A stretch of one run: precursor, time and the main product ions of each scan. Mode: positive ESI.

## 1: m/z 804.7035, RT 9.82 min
**S [above 30% of base peak]** 804.6964,786.7621
**M [5-30%]** 522.5193,507.4426,264.2686,547.4697,184.0743,519.4448,587.5076
**W [below 5%]** 575.4980,603.5373,505.4230,530.5283,540.5340,561.4867,509.4572,563.5032,559.4791,502.5026,531.4454,589.5159,787.6726,414.2688,545.4607,521.4593,533.4503,548.5380,413.2660,495.4388,550.5552,601.5135,802.1386,787.6974,284.2923,517.4257,257.2159

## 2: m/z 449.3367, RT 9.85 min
**S [above 30% of base peak]** 449.3403,59.0628
**M [5-30%]** 414.2925

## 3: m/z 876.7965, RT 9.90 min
**S [above 30% of base peak]** 876.7947,102.1288
**M [5-30%]** 184.0724,603.5388
**W [below 5%]** 859.7875,577.5216,859.7305,591.5010,789.6089,603.5068,858.8302,789.6432,789.6835,88.1118,563.5308,859.7031,788.5970,589.5213,858.7819,817.5944,596.5189,185.0746,564.5052,563.5027,789.5783

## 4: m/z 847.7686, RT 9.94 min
**S [above 30% of base peak]** 549.4778,550.4821,830.7221,548.4722,601.5095,602.5128
**M [5-30%]** 547.4664,600.5063,760.5827,575.4934,576.4978,551.4958,574.4879,552.4990,573.4805,546.4590,812.7084,184.0735,604.5280,603.5294,599.5049
**W [below 5%]** 829.7079,845.0293,263.2361,572.4740

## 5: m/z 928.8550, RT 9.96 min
**S [above 30% of base peak]** 102.1283,911.7302
**M [5-30%]** 869.6453
**W [below 5%]** 910.8546,817.5043,863.5941,603.4999,291.2330,893.6399,831.5223,893.8069,655.4896,601.5142,593.2650,835.5268,60.0827,647.4828

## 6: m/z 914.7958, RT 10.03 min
**S [above 30% of base peak]** 603.5344,914.7840
**M [5-30%]** 897.7507,601.5182,88.1133,615.4978
**W [below 5%]** 605.5485

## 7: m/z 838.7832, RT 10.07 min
**S [above 30% of base peak]** 838.7751
**M [5-30%]** 88.1131
**W [below 5%]** 551.4984,579.5284,773.5601,779.5998,59.0635,184.0728,430.3788,551.5193,551.4756,779.6183,577.5139,761.5085,538.4893,493.4604,761.4869,391.3273,655.6290

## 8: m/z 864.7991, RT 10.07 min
**S [above 30% of base peak]** 864.7935,88.1132
**M [5-30%]** 577.5200
**W [below 5%]** 829.6954,551.5023,605.5558,591.4938,197.0801,847.7408,552.5083,579.5255

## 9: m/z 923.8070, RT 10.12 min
**S [above 30% of base peak]** 906.7605,626.5219,602.5215,601.5170,600.5049,625.5172,624.5062
**M [5-30%]** 576.5032,650.5197,599.5042,623.5029,575.5015,628.5379,649.5167,888.7454,652.5378,337.2734,574.4889,627.5308,287.2372,577.5121
**W [below 5%]** 339.2896,313.2554,573.4863,338.2767,920.8299,598.4911,269.2275,578.5135,314.2625,288.2405,651.5311

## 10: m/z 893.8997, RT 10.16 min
**S [above 30% of base peak]** 575.4991,599.4967,601.5147,573.4825
**M [5-30%]** 88.1120,576.5074,858.7169,578.5212,828.6569,893.8867,876.7338,580.5232,620.5374,319.2651,858.6835,855.7303,582.5388,579.5044,102.1303,337.2706
**W [below 5%]** 525.4673,579.5231,577.5081,89.1157,265.2753,581.5532,88.1216,876.8350,855.6960,855.7704,846.6508,806.6702

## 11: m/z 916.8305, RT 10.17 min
**S [above 30% of base peak]** 916.8239,88.1136
**M [5-30%]** 605.5468,603.5323
**W [below 5%]** 899.7651,601.5170,604.5353,815.7011,617.5110

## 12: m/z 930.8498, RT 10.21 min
**S [above 30% of base peak]** 930.8436,102.1288
**W [below 5%]** 88.1132,913.8636,575.5103,912.8685,599.4991,895.8612,829.6938

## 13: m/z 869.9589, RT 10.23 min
**S [above 30% of base peak]** 598.6016,782.5719,575.4897,599.5097,573.4773,852.7131,575.5099,549.4911,523.4822,184.0748,250.2507,768.5939,598.5748,596.5804,853.7272
**M [5-30%]** 596.4596,572.5503,570.5417,548.4693,572.5821,603.5459,602.5156,574.4868,573.5105,313.2741,547.4477,543.4090,597.4929,429.3693,524.4713,189.1638,88.1108,604.5570,265.2743,578.5255,337.2786

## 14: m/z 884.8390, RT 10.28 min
**S [above 30% of base peak]** 866.8242,604.5999,587.5032,599.5005
**M [5-30%]** 867.7436,563.5003,264.2691,586.5911,585.4856,602.5887,589.5198,628.6008,630.6162,597.4861,537.4843,625.5190,611.5015
**W [below 5%]** 262.2542,601.5198,236.2372,544.5084,575.5032,577.5256,584.5728,561.4907,184.0720,802.7007,287.2361,269.2267,339.2889,261.2202,282.2803

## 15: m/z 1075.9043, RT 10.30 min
**S [above 30% of base peak]** 1075.9015
**M [5-30%]** 491.3153,788.5901,787.5837,184.0728
**W [below 5%]** 1057.8800,479.2417,451.2466,351.1948,480.2436,535.3078,435.2549,395.1851,761.6046,423.1806,1058.8842,703.5348,536.3082,245.0786,795.6703,793.6565,339.1216,647.4690,973.8295,1058.8538,497.3626,407.2592,424.1861,379.1916,777.6047,517.2938

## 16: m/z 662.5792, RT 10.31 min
**S [above 30% of base peak]** 369.3521,365.3192,662.5835
**M [5-30%]** 367.3354,161.1317
**W [below 5%]** 645.5630,233.2288,243.2066,147.1161,257.2271,215.1797,287.2756,253.1882,175.1466,135.1179

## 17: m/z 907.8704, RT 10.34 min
**S [above 30% of base peak]** 102.1283
**M [5-30%]** 103.1307,184.0724,880.7371,625.5083,603.5333
**W [below 5%]** 287.2333,578.5236,904.9633,577.5173,60.0814,88.1125,551.4927,339.2869,651.5208,575.5016

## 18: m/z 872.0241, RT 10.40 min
**S [above 30% of base peak]** 575.5007,599.5003,855.7436
**M [5-30%]** 573.4954,577.5237,572.5730,598.5943,573.4709,551.5039,313.2693,549.4702,601.5164,577.4894,854.8201,813.6614
**W [below 5%]** 600.5887,837.6955,617.5106,869.9771,837.7375,245.2321,261.2197,184.0751,429.3679,600.6257,597.4951,598.4874,573.6525,537.4835

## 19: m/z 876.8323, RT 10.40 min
**S [above 30% of base peak]** 577.5089,603.5232,576.5045,602.5197,579.5226,578.5196,575.5014
**M [5-30%]** 859.7618,601.5167,605.5400,604.5376
**W [below 5%]** 841.7493,263.2375,265.2506,873.9878,264.2412

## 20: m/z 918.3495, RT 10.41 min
**S [above 30% of base peak]** 613.8879,918.3441
**M [5-30%]** 614.8956,612.8848

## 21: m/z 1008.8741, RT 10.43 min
**S [above 30% of base peak]** 102.1290
**M [5-30%]** 874.7781,577.4943
**W [below 5%]** 369.3524,125.1050,1005.5062,601.5002,1005.6517,88.1217,623.4325

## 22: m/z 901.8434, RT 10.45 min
**S [above 30% of base peak]** 602.5170,604.5330,601.5142,603.5310,884.7733
**M [5-30%]** 600.5045,628.5359,599.5016,578.5198,866.7617,627.5322
**W [below 5%]** 577.5163,263.2372,606.5500,339.2898,576.5045,265.2528,898.9174,575.5012,340.2932,605.5463,264.2408

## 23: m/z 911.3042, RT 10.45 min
**S [above 30% of base peak]** 911.3044
**M [5-30%]** 607.8506,608.8589,606.8455,609.8636,610.8735,611.8765,612.8828,602.5145,604.5287
**W [below 5%]** 601.5159,603.5287,630.6141,892.8399,600.5075,613.8853,908.4006,628.5997,884.7823,605.8492,264.2667,631.6063,599.5044,262.2532,612.6074,265.2579,628.5395,589.5272,599.4838,627.5276,901.8040

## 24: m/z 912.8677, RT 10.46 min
**S [above 30% of base peak]** 894.8577
**M [5-30%]** 591.5323,264.2687,614.6219,630.6119,895.7738,632.6281,609.8659,613.5151,615.5279
**W [below 5%]** 608.8588,610.8736,625.5152,612.6048,628.6008,611.8735,599.4998

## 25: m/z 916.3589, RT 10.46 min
**S [above 30% of base peak]** 611.8760,612.8837,613.8881
**M [5-30%]** 610.8689
**W [below 5%]** 614.8900

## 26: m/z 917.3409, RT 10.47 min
**S [above 30% of base peak]** 917.3405,612.8839,613.8912
**M [5-30%]** 611.8787,614.8943

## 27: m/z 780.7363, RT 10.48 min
**S [above 30% of base peak]** 563.5389,507.4743,780.7332,481.4625
**M [5-30%]** 763.7079,495.4403,369.3596,521.4572,509.4981,535.5005,537.5256
**W [below 5%]** 307.3058,289.2230,577.5120,721.4640,763.6530

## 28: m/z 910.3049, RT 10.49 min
**S [above 30% of base peak]** 910.2964
**M [5-30%]** 606.8454,605.8376,607.8527,608.8557,609.8669,611.8795
**W [below 5%]** 610.8573,563.4952,102.1284,610.8799,589.5173,609.8305,604.8318,613.8907,612.8785,603.5462,565.5082,630.6218,892.7515,606.8011,565.5466,577.5128,565.5234,625.5278,612.5284,561.4645,817.5047,612.8589,575.5186,262.2492

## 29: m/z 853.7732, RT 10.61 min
**S [above 30% of base peak]** 579.5238,580.5282,553.5098,578.5217,554.5140,552.5037
**M [5-30%]** 551.5002,577.5170
**W [below 5%]** 550.4954,607.5603,369.3539

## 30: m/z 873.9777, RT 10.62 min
**S [above 30% of base peak]** 601.5197,575.4987,577.5149,574.5882,600.4970,576.4969,599.5032,786.6017
**M [5-30%]** 602.5225,600.6116,856.7791,578.5189,184.0731,576.5292,252.2743,856.7421,856.8625,574.4689,856.6709,856.7252,603.5248,573.4901,551.5126,856.8258,855.7231,600.4741
**W [below 5%]** 161.1277,600.5927,578.5392,573.4630,184.0622

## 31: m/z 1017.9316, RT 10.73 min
**S [above 30% of base peak]** 1017.9246,369.3517
**M [5-30%]** 957.7446
**W [below 5%]** 737.6960,647.5701,649.5931,147.1176

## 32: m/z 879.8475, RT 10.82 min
**S [above 30% of base peak]** 580.5365,578.5214,606.5526,579.5334,577.5182,605.5495
**W [below 5%]** 862.7903,552.5054

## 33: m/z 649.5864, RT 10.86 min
**S [above 30% of base peak]** 649.5936
**M [5-30%]** 369.3488,361.3036,373.3124
**W [below 5%]** 215.1798,387.3298,361.3190,189.1684,81.0791,355.3321

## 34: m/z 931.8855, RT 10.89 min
**S [above 30% of base peak]** 632.5662,604.5363,631.5626,634.5817
**M [5-30%]** 603.5358,602.5187,630.5518,844.7301,914.8302,633.5829,601.5194,629.5449,606.5510,658.5857,605.5491
**W [below 5%]** 576.5056,830.7084,928.8727,414.3850,657.5763,896.8195,914.7820

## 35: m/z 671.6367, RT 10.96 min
**S [above 30% of base peak]** 371.3582,370.3543,372.3631
**M [5-30%]** 369.3528
**W [below 5%]** 162.1350,289.2823,245.2244,147.1189,217.1948,148.1187,249.2504,258.2324,150.1345,243.2111,175.1525

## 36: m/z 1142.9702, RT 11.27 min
**S [above 30% of base peak]** 445.3667,1142.9629,429.3721,1125.9388
**M [5-30%]** 1107.9253,369.3511,739.5868
**W [below 5%]** 427.3565,757.5944,1124.9481,462.3927

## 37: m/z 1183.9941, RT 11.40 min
**S [above 30% of base peak]** 1183.9922
**M [5-30%]** 429.3711,445.3669
**W [below 5%]** 503.4210,1125.9412,369.3498,884.7774,446.3731,427.3575,430.3780,601.5064,417.3730

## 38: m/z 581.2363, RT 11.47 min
**S [above 30% of base peak]** 283.1075,581.2370
**M [5-30%]** 241.0970,295.1087
**W [below 5%]** 255.1119,253.1007,520.9713,537.2429,522.2380,282.2174,297.1237,521.2059,229.0960,226.0748,479.2045

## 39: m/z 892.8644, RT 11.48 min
**S [above 30% of base peak]** 593.5834,892.8615,591.5677,619.5983
**M [5-30%]** 875.8399,605.5483,577.5140,607.5686,369.3510
**W [below 5%]** 621.6175,563.5374,647.6332,827.6556,857.7068

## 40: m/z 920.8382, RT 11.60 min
**S [above 30% of base peak]** 920.8455,623.5746
**M [5-30%]** 647.5760,647.6282,369.3507,621.6097
**W [below 5%]** 367.3345,535.4695,903.8298,517.4668,649.5856,473.4408,646.6276,619.6105,903.8649,621.5715,459.4134,917.8916,243.2100,885.8801

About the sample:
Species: Homo sapiens
Clinical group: Coats disease
Data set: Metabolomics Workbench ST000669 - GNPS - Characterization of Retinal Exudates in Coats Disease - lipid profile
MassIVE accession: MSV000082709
